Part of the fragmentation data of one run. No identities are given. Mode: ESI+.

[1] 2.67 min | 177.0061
**+++ >30%** 95.0088 96.0043 104.0137
**++ 5-30%** 86.0029 86.9922 97.0019 116.0053 117.0017 118.0001 125.0107

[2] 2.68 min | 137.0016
**+++ >30%** 86.0032 86.9921 95.0094 95.9985 104.0146
**++ 5-30%** 77.9869 87.9952 97.0023 116.0055
**+ <5%** 76.9983

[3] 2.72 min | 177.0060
**+++ >30%** 86.0031 95.0086 96.0059 104.0133 116.0053
**++ 5-30%** 86.9970 105.0115 117.0041 117.9983 147.0050

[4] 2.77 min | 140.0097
**+++ >30%** 97.0076
**++ 5-30%** 80.0219 80.9870 92.9901 95.9965 99.0028 102.9977 105.9649 125.0017 127.9887

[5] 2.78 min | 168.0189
**+++ >30%** 100.0002 101.9972 108.0167 110.0094 111.0017
**++ 5-30%** 92.9920 101.0008 109.0059 120.9790 138.0180

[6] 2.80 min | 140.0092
**+++ >30%** 78.9961 97.0087 98.0061 99.0020
**++ 5-30%** 80.9909 88.0950 117.0140 122.9886 124.9631 125.9713

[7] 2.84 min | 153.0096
**+++ >30%** 78.9973 97.0072
**++ 5-30%** 90.9802 110.0177 117.9992 122.9672 123.0051 140.9786 141.0161 142.9802

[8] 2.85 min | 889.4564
**+++ >30%** 79.0201 147.1151 187.1492 191.1792 201.1648 203.1804 215.1837 409.3441 437.3415 455.3632

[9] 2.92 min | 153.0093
**+++ >30%** 97.0072
**++ 5-30%** 78.9967 88.9864 90.9801 110.0159 122.9686 123.0072 140.9767 141.0162 141.9873

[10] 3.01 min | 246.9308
**+++ >30%** 153.8951 159.0063 168.9187 171.9039 186.9270 187.0016
**++ 5-30%** 90.9046 143.0087 143.9836 168.9904

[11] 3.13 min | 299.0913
**+++ >30%** 284.0682
**++ 5-30%** 96.0227 124.0144 152.0098 153.0168 169.0138 170.0215 299.0924
**+ <5%** 123.0061 141.0100

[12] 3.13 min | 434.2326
**+++ >30%** 91.0534 146.0621 165.0564 166.0605 193.0460 217.0054 355.0793 356.0844 416.2183 434.2351

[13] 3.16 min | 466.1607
**+++ >30%** 210.0758 225.0652
**++ 5-30%** 106.0258 120.0792 145.0992 146.0237 147.0790 167.0578 226.0681 434.2311

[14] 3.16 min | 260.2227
**+++ >30%** 199.1721
**++ 5-30%** 79.0546 106.0858 138.9990 159.0303 172.0395 192.0993 199.0647 227.0691 248.0320

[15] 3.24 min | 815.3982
**+++ >30%** 130.0648 198.1276 371.1509 389.1622 439.2138 457.2242
**++ 5-30%** 157.0755 199.1322 242.0925 458.2249

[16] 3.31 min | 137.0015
**+++ >30%** 86.0025 86.9917 95.0090 95.9977
**++ 5-30%** 76.9975 77.9884 102.9539 104.0130 110.1230 116.0057

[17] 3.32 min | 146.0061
**+++ >30%** 71.9495 86.0058 90.9469 95.0102 107.9492 134.9029 134.9187
**++ 5-30%** 73.9426 86.9913 124.9917

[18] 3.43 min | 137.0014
**+++ >30%** 86.9926 95.0076 95.9985
**++ 5-30%** 77.9851 78.9995 86.0013 104.0142 107.9883 116.0058 117.9992

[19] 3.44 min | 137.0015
**+++ >30%** 86.9927 95.0078 95.9979 104.0132
**++ 5-30%** 76.9980 77.9873 86.0024 97.0026 116.0049 125.0070

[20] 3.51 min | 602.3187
**+++ >30%** 430.2002 526.3065 527.3102 602.3238
**++ 5-30%** 431.2030 462.1407 480.1515 525.2971 528.3167
**+ <5%** 408.2182

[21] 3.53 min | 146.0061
**+++ >30%** 70.9526 86.9927 90.9489 95.0083 95.9982 104.0134 116.9120 134.9190
**++ 5-30%** 88.9698 136.9186

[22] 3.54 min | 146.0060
**+++ >30%** 70.9566 72.9351 86.9856 95.0081 104.0140 108.9565 135.9206
**++ 5-30%** 86.0017 116.0035 134.9187

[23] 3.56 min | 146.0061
**+++ >30%** 70.9563 77.9952 86.9910 90.9473 95.0095 95.9994 104.0148 108.9559 134.9143 136.9190

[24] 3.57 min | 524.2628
**+++ >30%** 91.0541 135.0809 139.0739 147.0791 212.1128 226.1208 236.1091 398.2123 416.2237 448.2513

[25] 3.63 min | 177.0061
**+++ >30%** 95.0087 104.0139
**++ 5-30%** 86.0033 86.9981 96.0059 116.0056 117.0034 125.0104 126.0091 147.0038

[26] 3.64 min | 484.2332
**+++ >30%** 91.0536 390.2104 408.2169
**++ 5-30%** 120.0817 200.1053 212.1053 225.1253 268.1361 348.1963 409.2204

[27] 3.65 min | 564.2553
**+++ >30%** 487.2304 488.2427 489.2505 490.2519 564.2606
**++ 5-30%** 381.1862 397.1908 430.1994 456.2063 486.2263

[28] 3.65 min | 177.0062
**+++ >30%** 95.0089 96.0026 104.0143
**++ 5-30%** 86.0025 86.9932 105.0109 116.0061 117.0033 118.0007 125.0111

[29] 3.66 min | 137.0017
**+++ >30%** 86.0043 86.9921 95.0095 95.9985 104.0140
**++ 5-30%** 77.9868 87.9909 96.9910 105.0128 107.0014

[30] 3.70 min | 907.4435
**+++ >30%** 161.0936 216.1006 308.1657 326.1760 414.2074 415.2135 432.2194 433.2220 450.2298 451.2337

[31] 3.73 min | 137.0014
**+++ >30%** 86.9910 95.0085 95.9981 104.0137
**++ 5-30%** 77.9875 87.9905 97.0035 107.9884 109.9870 116.0042

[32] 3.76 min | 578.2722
**+++ >30%** 502.2592 503.2596 578.2727
**++ 5-30%** 393.1903 411.1987
**+ <5%** 240.0988 268.1400 412.2072 485.2428 504.2634

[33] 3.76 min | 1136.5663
**+++ >30%** 502.2575 503.2605 505.2769 568.1357 578.2767 579.2789 581.2918
**++ 5-30%** 504.2604 506.2802 580.2811

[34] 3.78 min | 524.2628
**+++ >30%** 91.0538 119.0846 121.0641 139.0758 416.2198 448.2515
**++ 5-30%** 148.0869 155.0843 200.1089 449.2625

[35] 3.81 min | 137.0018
**+++ >30%** 86.9922 95.0089 95.9984
**++ 5-30%** 74.0110 77.9850 86.0018 97.0048 100.0016 104.0107 116.0085

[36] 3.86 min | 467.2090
**+++ >30%** 253.1193 271.1352 313.1800 389.1984
**++ 5-30%** 229.0830 270.1238 284.1355 289.1435 295.1599 314.1822

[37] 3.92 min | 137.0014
**+++ >30%** 86.0022 86.9918 95.0088 95.9984 104.0138
**++ 5-30%** 77.0002 77.9875 78.9930 89.9827 116.0054

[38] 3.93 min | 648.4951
**+++ >30%** 648.5028
**++ 5-30%** 109.1002 119.0880 123.1174 135.1157 173.1302 301.2162 302.2214 347.2525 372.2888

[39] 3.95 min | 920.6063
**+++ >30%** 323.1988 341.2091 479.3023
**++ 5-30%** 347.2066 479.8048 480.3061 488.3077 620.3994 620.9047 621.4047

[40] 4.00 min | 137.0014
**+++ >30%** 86.0025 86.9928 95.0077 95.9980 104.0142
**++ 5-30%** 77.9873 80.0112 80.9963 105.0030 116.0084

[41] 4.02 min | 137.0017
**+++ >30%** 77.9881 86.9912 95.0069 95.9978 125.0110
**++ 5-30%** 86.0022 87.9344 97.0032 103.9841 104.0159

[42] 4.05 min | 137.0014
**+++ >30%** 86.9909 95.0065 95.9991 104.0119 116.0045
**++ 5-30%** 77.9861 86.0031 87.9993 97.0040 118.0051

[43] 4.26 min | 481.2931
**+++ >30%** 135.1154 341.1769 435.2908
**++ 5-30%** 295.1726 297.1821 327.1983 342.1813 355.1888 463.2976 481.2919

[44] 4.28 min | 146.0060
**+++ >30%** 86.9906 95.0077 102.9534 104.0103
**++ 5-30%** 71.9277 93.9548 100.9421 116.0062 136.9185 137.9252

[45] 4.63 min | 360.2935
**+++ >30%** 79.0187 155.9540 282.2833 300.8805
**++ 5-30%** 106.0414 164.8731 194.9326 265.2497 282.8772 290.8919

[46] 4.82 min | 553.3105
**+++ >30%** 251.0467 307.1095 363.1729 419.2348 475.2984
**++ 5-30%** 252.0504 308.1124 364.1763 420.2388 476.3004

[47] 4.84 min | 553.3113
**+++ >30%** 251.0475 307.1066 363.1726 419.2356 475.2986
**++ 5-30%** 79.0209 308.1129 364.1779 420.2386 476.3026

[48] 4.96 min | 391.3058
**+++ >30%** 391.3071
**++ 5-30%** 79.0198
**+ <5%** 77.0064 80.9983 99.0459 172.9174 172.9425 219.8755 301.9769 389.7173

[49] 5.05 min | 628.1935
**+++ >30%** 223.0622 225.0424 285.0089 299.0606 355.0688 371.1012
**++ 5-30%** 91.0556 167.0552 356.0720 372.1017

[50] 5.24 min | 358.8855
**+++ >30%** 152.9515 153.9573 156.9441 170.9601 270.8871 280.8729 288.9009 298.8838
**++ 5-30%** 154.9649 209.8783

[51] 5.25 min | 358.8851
**+++ >30%** 152.9507 153.9579 170.9586 270.8846 280.8711 288.8982 298.8821 316.8925
**++ 5-30%** 252.8771 271.8854

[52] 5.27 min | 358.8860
**+++ >30%** 152.9510 153.9592 170.9622 270.8840 280.8753 298.8825 316.8954
**++ 5-30%** 105.0318 272.8781 288.8996

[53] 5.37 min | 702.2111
**+++ >30%** 91.0568 223.0643 225.0431 285.0121 299.0629 355.0726 359.0291 371.1027 429.0927
**++ 5-30%** 167.0559

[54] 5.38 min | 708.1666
**+++ >30%** 708.1750
**+ <5%** 79.0196 144.1039 165.0799 227.0343 228.0429 289.0145 302.0648 360.0697 371.1625

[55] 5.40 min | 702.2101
**+++ >30%** 91.0576 223.0631 225.0430 299.0624 355.0707 359.0310 371.1078 429.0945
**++ 5-30%** 285.0071 445.1244

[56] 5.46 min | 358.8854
**+++ >30%** 152.9497 153.9595 155.9561 156.9473 170.9627 252.8790 270.8899 280.8700 288.8981 298.8843

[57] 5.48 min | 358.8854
**+++ >30%** 152.9505 153.9581 270.8905 280.8711 288.9004 298.8827 316.8915
**++ 5-30%** 172.9557 185.9509 272.8778

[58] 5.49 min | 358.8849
**+++ >30%** 137.9288 152.9520 153.9572 170.9597 270.8873 288.9023 298.8813
**++ 5-30%** 252.8742 280.8693 299.8865

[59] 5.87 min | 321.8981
**+++ >30%** 152.9503 153.9578 170.9613 270.8868 288.8966
**++ 5-30%** 140.9488 166.9426 252.8781 280.8728 298.8808

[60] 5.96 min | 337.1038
**+++ >30%** 155.9913 337.1056
**++ 5-30%** 152.9276 152.9496 153.9988 170.9613 170.9896 191.9082 198.9587 245.1443

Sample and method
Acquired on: Maxis II HD Bruker q-TOF
Run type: standard
Data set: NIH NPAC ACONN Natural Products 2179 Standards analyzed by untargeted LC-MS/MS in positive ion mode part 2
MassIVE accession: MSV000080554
